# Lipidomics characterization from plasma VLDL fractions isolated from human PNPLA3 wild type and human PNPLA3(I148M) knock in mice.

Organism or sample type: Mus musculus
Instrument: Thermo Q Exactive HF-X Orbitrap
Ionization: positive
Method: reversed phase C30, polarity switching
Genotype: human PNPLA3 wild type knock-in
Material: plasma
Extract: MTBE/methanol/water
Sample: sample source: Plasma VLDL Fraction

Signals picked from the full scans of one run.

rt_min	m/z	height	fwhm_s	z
19.88	409.3120	3.3e5	125	-
19.88	219.0859	2.0e5	203	-
19.88	281.1598	1.5e5	14	-
19.88	844.7304	1.5e5	5	-
19.88	295.2241	1.3e5	7	-
19.89	897.6942	5.1e5	7	1
19.89	205.1448	3.6e5	251	-
19.89	392.3134	3.1e5	132	-
19.89	847.6788	1.9e5	14	-
19.89	939.6845	1.8e5	10	-
19.89	311.2557	1.8e5	241	-
19.89	963.7771	1.6e5	4	-
19.89	278.1599	1.6e5	6	-
19.91	633.6313	4.1e5	96	-
19.91	517.2564	3.6e5	119	-
19.91	267.1568	1.6e5	18	-
19.91	331.2092	1.5e5	27	-
19.91	407.3346	1.4e5	8	-
19.92	254.0940	4.1e5	131	-
19.92	350.2663	3.2e5	145	-
19.92	680.5787	3.1e5	107	-
19.92	269.1605	2.0e5	120	-
19.92	224.1501	1.5e5	15	-
19.92	222.1712	1.4e5	9	-
19.94	287.1465	2.1e5	178	-
19.94	496.3852	1.4e5	9	-
19.94	241.0695	1.3e5	16	-
19.95	275.1236	4.2e5	133	-
19.95	209.1649	1.9e5	7	-
19.95	244.1404	1.7e5	106	-
19.95	222.1348	1.7e5	14	-
19.95	430.3643	1.7e5	34	-
19.97	867.7273	2.3e5	6	-
19.97	466.3760	1.6e5	9	-
19.97	275.1466	1.4e5	9	-
19.98	901.7171	2.9e5	4	-
19.98	830.7206	2.4e5	11	-
19.98	339.1774	2.2e5	278	-
19.98	320.2558	2.0e5	13	-
19.98	360.1802	1.8e5	16	-
